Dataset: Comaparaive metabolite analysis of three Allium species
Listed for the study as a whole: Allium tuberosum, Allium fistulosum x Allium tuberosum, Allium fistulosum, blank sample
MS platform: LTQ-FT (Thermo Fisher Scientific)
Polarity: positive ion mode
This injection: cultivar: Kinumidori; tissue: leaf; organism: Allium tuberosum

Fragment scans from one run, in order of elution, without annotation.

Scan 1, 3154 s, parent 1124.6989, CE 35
1066.653: 100
1065.629: 39
1106.753: 23
1105.820: 9
995.679: 6
1067.643: 5
1038.723: 4
994.648: 4
1096.671: 3
864.533: 2

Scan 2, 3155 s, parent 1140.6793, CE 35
1081.655: 100
1082.643: 78
1121.638: 37
1122.647: 29
1010.704: 4
1083.649: 3
1053.604: 3
1111.694: 3
1054.609: 3
1112.658: 3
1011.658: 3

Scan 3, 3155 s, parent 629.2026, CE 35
415.253: 100
610.272: 99
611.370: 91
572.197: 90
597.452: 79
596.762: 68
569.271: 55
489.525: 39
416.298: 35
576.254: 24
440.243: 22
542.299: 21
464.090: 20
362.271: 18

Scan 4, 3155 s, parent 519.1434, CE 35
281.091: 100
502.934: 47
267.078: 6
298.738: 5
415.043: 5
221.202: 4
168.124: 3
341.069: 3
265.088: 2

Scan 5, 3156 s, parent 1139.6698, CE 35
1081.593: 100
1121.581: 37
1082.695: 7
1010.563: 4
1053.642: 3
1122.699: 3
1111.557: 3

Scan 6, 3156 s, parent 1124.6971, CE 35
1066.634: 100
1065.647: 39
1106.698: 25
1067.691: 8
1105.648: 8
995.663: 7
1038.667: 4
1096.597: 4
994.545: 3
1062.697: 2
864.482: 2
1095.680: 2

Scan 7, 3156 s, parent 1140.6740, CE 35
1082.646: 100
1081.678: 98
1122.641: 43
1121.557: 37
1010.553: 4
1054.586: 4
1111.678: 3
1011.712: 3
1083.618: 3
1053.472: 3
1112.718: 3

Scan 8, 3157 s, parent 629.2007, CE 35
597.208: 100
610.495: 60
543.537: 47
611.474: 43
415.122: 30
572.448: 24
585.503: 23
569.511: 22
489.347: 22
537.242: 20
538.467: 14
478.669: 14
600.202: 13
601.307: 12

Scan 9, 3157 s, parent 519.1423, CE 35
281.167: 100
502.898: 54
298.687: 7
415.058: 7
151.089: 5
168.161: 4
265.113: 3
340.974: 3
267.288: 2
221.143: 2

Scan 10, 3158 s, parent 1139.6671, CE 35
1081.597: 100
1121.591: 37
1082.632: 8
1010.575: 4
1122.760: 4
1053.613: 3
1111.708: 3

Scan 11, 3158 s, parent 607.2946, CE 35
547.286: 100
548.359: 26
575.269: 6
395.204: 5
579.258: 3

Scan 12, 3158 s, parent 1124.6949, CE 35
1066.662: 100
1065.653: 52
1106.671: 25
1105.675: 10
995.665: 6
994.661: 4
1067.817: 4
1096.729: 4
1038.728: 3
1095.829: 2

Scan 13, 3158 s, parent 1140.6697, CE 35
1081.593: 100
1082.647: 71
1121.666: 39
1122.659: 30
1083.566: 3
1011.691: 3
1010.610: 3
1111.625: 3
1054.626: 3
1053.690: 3
1112.718: 2

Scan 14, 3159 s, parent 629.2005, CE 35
597.271: 100
610.430: 44
569.257: 39
611.462: 29
585.326: 24
542.439: 18
415.206: 17
598.343: 16
543.325: 16
489.508: 13
553.188: 12
537.375: 12
571.500: 11
539.311: 11

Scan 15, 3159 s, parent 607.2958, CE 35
547.363: 100
548.369: 25
575.283: 6
579.314: 3
395.238: 3

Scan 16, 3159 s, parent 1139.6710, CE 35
1081.565: 100
1121.626: 39
1082.693: 6
1010.580: 4
1122.581: 3
1053.609: 2
1111.762: 2

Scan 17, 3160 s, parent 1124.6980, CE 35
1066.625: 100
1065.649: 47
1106.714: 25
1105.655: 10
995.619: 7
1067.698: 5
1096.668: 4
994.698: 4
1038.679: 4
864.581: 3

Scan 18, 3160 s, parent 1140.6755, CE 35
1081.648: 100
1082.634: 98
1122.637: 39
1121.611: 36
1083.667: 4
1010.555: 4
1011.532: 4
1054.720: 3
1112.714: 3
1053.616: 3
1111.588: 3

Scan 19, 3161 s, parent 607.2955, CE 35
547.314: 100
548.409: 25
575.284: 7
579.335: 3

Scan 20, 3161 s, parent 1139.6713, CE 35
1081.656: 100
1121.595: 39
1082.716: 8
1010.640: 4
1122.730: 4
1053.568: 4
1111.618: 3

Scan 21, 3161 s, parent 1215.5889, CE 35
1122.788: 100
778.350: 26
1169.994: 22
1156.809: 21
1121.603: 16
804.405: 13
614.412: 10
930.143: 10
1016.982: 10
956.342: 9
1003.586: 9
898.733: 7
1154.775: 7

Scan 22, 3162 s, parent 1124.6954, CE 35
1066.661: 100
1065.700: 72
1106.630: 27
1105.606: 15
995.615: 7
994.623: 6
1067.695: 6
1038.620: 4
1096.760: 4
1095.717: 3
1037.699: 2
863.464: 2
864.479: 2

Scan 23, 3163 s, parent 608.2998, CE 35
547.339: 100
548.350: 43
549.445: 6
575.325: 6
579.321: 4
576.397: 3
515.249: 2
448.281: 2

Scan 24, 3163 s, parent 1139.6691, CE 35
1081.577: 100
1121.613: 40
1082.729: 6
1010.527: 5
1053.651: 3
1122.687: 3
1111.642: 3

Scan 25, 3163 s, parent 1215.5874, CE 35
1122.561: 100
609.654: 35
1123.433: 34
1124.079: 27
1169.026: 26
1187.729: 25
1037.147: 22
810.749: 21
1004.771: 16
1139.127: 14
1078.673: 14
999.020: 14
1171.054: 12
1156.609: 12

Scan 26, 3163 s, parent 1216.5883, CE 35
1139.891: 100
1198.102: 92
679.977: 53
748.536: 46
607.041: 45
448.474: 44
607.700: 36
1143.661: 35
1179.500: 33
450.310: 27
834.726: 25
840.890: 25
1123.850: 25
1184.414: 24

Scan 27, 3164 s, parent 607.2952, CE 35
547.350: 100
548.310: 29
575.301: 6
579.305: 3

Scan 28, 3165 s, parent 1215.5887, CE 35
1122.746: 100
1157.657: 64
1199.202: 49
687.568: 42
1197.798: 41
1123.677: 38
645.684: 36
1078.827: 30
1095.626: 26
1196.612: 21
608.653: 18
1187.279: 17
903.617: 13
827.235: 13

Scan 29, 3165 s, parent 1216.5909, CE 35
607.514: 100
1124.785: 39
985.637: 38
608.155: 24
1198.884: 22
1197.818: 22
547.328: 20
1018.727: 19
430.954: 17
897.983: 16
811.359: 16
1155.297: 15
840.373: 15
1122.704: 13

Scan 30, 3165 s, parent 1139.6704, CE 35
1081.587: 100
1121.630: 37
1082.699: 8
1010.590: 5
1053.608: 4
1122.624: 4
1111.569: 3

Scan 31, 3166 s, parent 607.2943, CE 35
547.305: 100
548.333: 28
575.353: 6
579.257: 3

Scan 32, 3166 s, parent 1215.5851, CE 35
1123.815: 100
1197.705: 50
1156.531: 38
1122.546: 37
1177.939: 33
1171.939: 29
799.137: 25
1157.346: 22
412.867: 17
603.590: 12
967.035: 9
847.823: 8
1157.976: 7
607.179: 6

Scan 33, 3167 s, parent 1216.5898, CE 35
607.325: 100
547.590: 20
1123.865: 11
904.567: 9
459.493: 9
1192.864: 9
474.387: 6
1143.649: 6
629.620: 6
444.092: 5
962.025: 5
431.313: 5
1124.573: 4
940.352: 4

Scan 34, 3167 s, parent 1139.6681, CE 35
1081.626: 100
1121.626: 40
1082.598: 6
1010.543: 5
1053.555: 3
1111.526: 3
1122.619: 2

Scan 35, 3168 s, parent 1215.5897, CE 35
811.817: 100
1122.562: 53
1183.435: 45
1112.658: 43
810.593: 40
736.343: 36
1160.051: 31
1108.344: 30
913.669: 27
1123.701: 26
535.096: 26
1197.026: 24
608.126: 22
1056.830: 21

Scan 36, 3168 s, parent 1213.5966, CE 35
1121.610: 100
1181.129: 63
1154.015: 53
868.719: 45
1011.632: 42
933.463: 39
1177.115: 39
1186.091: 27
1197.048: 23
697.286: 20
411.490: 12
816.129: 10
968.861: 9

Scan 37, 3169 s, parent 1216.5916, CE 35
607.351: 100
1123.602: 32
965.666: 23
1198.383: 20
1101.656: 18
846.292: 17
739.393: 14
865.731: 12
1197.640: 12
1109.982: 12
1081.973: 12
630.719: 12
1184.366: 11
547.573: 10

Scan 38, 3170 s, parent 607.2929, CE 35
547.282: 100
548.301: 30
575.284: 4
579.297: 3
576.323: 2

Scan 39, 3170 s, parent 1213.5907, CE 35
1121.721: 100
1195.796: 51
880.580: 44
1181.912: 36
817.641: 34
1155.698: 32
1138.729: 24
455.298: 22
776.657: 20
857.734: 19
1180.678: 18
1128.105: 17
1141.583: 16
1055.318: 16

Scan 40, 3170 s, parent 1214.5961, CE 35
1122.772: 100
1121.886: 76
1156.720: 73
1051.397: 60
882.986: 47
1168.831: 34
453.511: 29
750.460: 27
1011.266: 16
605.190: 15
1094.575: 10
1178.740: 8
1177.782: 8
1018.648: 7

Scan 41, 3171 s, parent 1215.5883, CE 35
811.370: 100
1155.918: 41
1124.007: 35
1132.299: 29
1170.327: 23
589.469: 20
709.760: 20
608.363: 19
934.665: 18
872.820: 15
1014.627: 14
1121.605: 14
1122.302: 14
447.921: 14

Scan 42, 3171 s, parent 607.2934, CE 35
547.246: 100
548.329: 29
575.320: 6
579.230: 3

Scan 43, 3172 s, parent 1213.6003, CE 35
1185.829: 100
1121.361: 75
898.287: 60
1157.961: 52
1121.983: 43
1184.703: 36
1177.098: 29
1153.529: 24
564.369: 23
781.428: 21
1181.714: 14
1196.095: 11
1009.876: 9

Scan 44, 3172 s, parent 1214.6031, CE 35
1122.810: 100
810.849: 86
900.637: 76
1196.819: 64
1185.826: 58
837.330: 50
1154.401: 47
1186.723: 37
788.468: 37
608.554: 31
1168.011: 30
1121.827: 20
804.841: 17
1114.126: 15

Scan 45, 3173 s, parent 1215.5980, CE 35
810.474: 100
1122.526: 95
737.905: 69
936.988: 46
704.884: 43
811.595: 42
972.716: 39
1123.963: 36
981.970: 34
904.632: 33
608.137: 32
500.051: 30
1101.631: 29
780.556: 22

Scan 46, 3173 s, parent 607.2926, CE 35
547.325: 100
548.359: 31
575.273: 7
579.273: 3

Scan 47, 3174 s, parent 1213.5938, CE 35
1065.792: 100
744.418: 45
855.403: 41
695.484: 31
1121.716: 24
607.528: 19

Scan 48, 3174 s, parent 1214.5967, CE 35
1121.552: 100
1122.805: 94
1154.850: 63
1198.090: 59
523.997: 46
1156.792: 44
1183.425: 41
811.052: 36
1134.827: 30
1155.859: 19
555.375: 19
787.470: 18
1028.027: 16
837.149: 16

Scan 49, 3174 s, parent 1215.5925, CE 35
1122.537: 100
811.922: 48
1123.711: 34
607.438: 16
1100.360: 16
975.221: 14
497.433: 14
786.137: 12
1170.826: 11
450.254: 10
1196.610: 8
650.044: 8
1075.599: 7

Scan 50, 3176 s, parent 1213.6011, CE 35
1121.482: 100
1194.881: 32
1151.768: 28
1195.787: 25
1167.389: 25
1155.587: 17
973.152: 14
933.665: 11
915.870: 8
910.496: 7
540.704: 6
479.385: 5

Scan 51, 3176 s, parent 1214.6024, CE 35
1121.634: 100
1117.691: 40
1170.646: 34
1122.510: 34
1154.774: 32
1167.459: 25
1197.044: 24
1054.263: 23
1157.230: 20
1125.967: 16
594.617: 12
818.685: 10
957.489: 8
1010.668: 6

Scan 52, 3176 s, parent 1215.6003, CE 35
1123.881: 100
1122.863: 81
608.502: 76
1141.810: 68
1082.536: 67
811.236: 58
1156.952: 38
841.847: 34
645.378: 34
607.256: 33
1181.290: 32
812.289: 30
935.454: 27
778.340: 22

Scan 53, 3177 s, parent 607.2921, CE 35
547.307: 100
548.376: 26
575.295: 5
579.362: 2

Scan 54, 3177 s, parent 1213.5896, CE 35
1121.670: 100
1196.785: 23
1105.517: 18
1139.713: 15
1012.915: 14
1026.692: 12
1156.185: 10
836.861: 8
706.573: 8
1082.488: 6
1150.190: 5

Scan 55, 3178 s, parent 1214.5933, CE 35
1122.561: 100
1197.306: 91
1011.676: 41
1151.372: 40
933.063: 30
778.262: 23
1178.481: 22
1172.544: 21

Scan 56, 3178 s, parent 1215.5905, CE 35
608.369: 100
1048.852: 35
607.222: 32
748.672: 29
1123.299: 23
810.527: 17
959.268: 10
1166.213: 10
834.196: 9
1158.041: 9
1121.981: 9
1026.548: 8
1184.016: 8
1121.235: 7

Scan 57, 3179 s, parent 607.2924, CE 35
547.315: 100
548.344: 28
575.279: 6
579.346: 3

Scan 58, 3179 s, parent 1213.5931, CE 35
1121.891: 100
1097.998: 22
811.355: 16
1180.792: 14
959.968: 13
1154.833: 13
1183.312: 12
1045.545: 12
1093.868: 8
1083.499: 7
583.560: 7
1061.747: 7
573.253: 6
606.016: 5

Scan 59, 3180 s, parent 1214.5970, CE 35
1122.603: 100
1121.991: 99
1154.540: 80
782.469: 71
660.492: 59
704.140: 46
1094.646: 20
1056.956: 16
1121.248: 14

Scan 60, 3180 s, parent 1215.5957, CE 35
812.030: 100
810.904: 74
559.177: 56
1192.465: 52
607.453: 52
997.786: 50
1123.667: 40
820.982: 37
1069.718: 33
547.884: 30
435.052: 28
1086.768: 27
608.533: 26
958.625: 25
